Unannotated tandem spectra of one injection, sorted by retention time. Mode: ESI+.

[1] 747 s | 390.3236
TOP: 133.0870 145.9579 149.0247 216.9159 252.8853 255.2321 255.9383 265.1488 352.9211 353.2090 373.2402 387.2262 388.2135 388.3852 388.7429

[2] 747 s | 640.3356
TOP: 226.9469 272.7054 569.3097 638.6114 640.3301
HIGH: 129.9836 161.0776 210.1187 214.1147 270.2663 311.2925 356.0641 363.2105 432.9148 436.9356 443.2341 467.4150 485.9941 505.9105 525.2641 573.8545 638.4257

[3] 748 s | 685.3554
TOP: 683.4313
HIGH: 430.9101
MID: 150.1222 226.9464 265.9592 269.2139 272.2716 311.9366 410.1280 463.2814 484.2627 489.0426 504.4343 515.8849 599.8466 614.3409
LOW: 107.9412 117.0884 205.0817 345.0116 508.4463 549.2436

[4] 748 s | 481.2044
TOP: 441.2956
HIGH: 117.0669 133.0892 135.0058 152.0340 158.9579 206.9924 212.1220 245.1147 353.2873 420.6943 429.4316 433.3244 435.0823 442.2938 464.2026 474.3183 476.3918 478.1554 478.5309 479.2309 479.4061

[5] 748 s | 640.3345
TOP: 226.9503 233.0285 283.2614 469.9249 569.3094 638.4235 638.6808
HIGH: 158.9633 232.9829 243.9449 282.3269 299.1869 301.9776 345.2223 393.2039 430.9173 441.2170 586.2556 592.3268 620.6467 634.8641 638.6195

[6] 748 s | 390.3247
TOP: 122.0948 149.0241 224.7806 253.8733 305.0627

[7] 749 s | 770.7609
TOP: 226.9507 362.9244 430.9127 498.9001 566.8902
HIGH: 158.9634 634.8719
MID: 159.9711 294.9376 297.1570 432.9279 490.8140 494.5706 495.5612 498.9740 567.8969 635.8820 701.5195 702.8630 767.5286 768.5407 768.7848

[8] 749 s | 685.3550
TOP: 683.4329
HIGH: 226.9501
MID: 151.1304 158.1519 217.1067 243.9408 265.9602 294.9435 311.3050 311.3436 347.0108 349.1490 400.2867 427.2088 463.4193 548.4522 549.4535 551.7656 572.2738 642.4075 682.3760 683.5403

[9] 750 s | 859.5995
TOP: 859.5983
MID: 226.9250 377.2225 449.2335 461.3077 552.4404 645.4331
LOW: 227.9246 240.0266 265.9297 433.2921 450.2386 466.4784 467.4852 494.4983 505.2825 519.2992 551.4407 573.4105 604.3901 659.4355 857.5925

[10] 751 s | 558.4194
TOP: 558.4197
MID: 150.1068 158.9451 218.8973 226.9336 243.9117 269.2516 270.9453 286.8793 352.8630 354.8603 362.9449 364.9110 420.8352 422.8319 457.2188 493.0822 511.3170 515.3634 520.4360 556.2922 556.7974

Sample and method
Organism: Cyanobacteria
Instrument: maXis
Preparation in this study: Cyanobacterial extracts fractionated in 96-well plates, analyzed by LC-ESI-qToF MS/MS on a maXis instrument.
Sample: method: LC-ESI-qToF MS/MS, maXis
Study: Cyanobacteria
MassIVE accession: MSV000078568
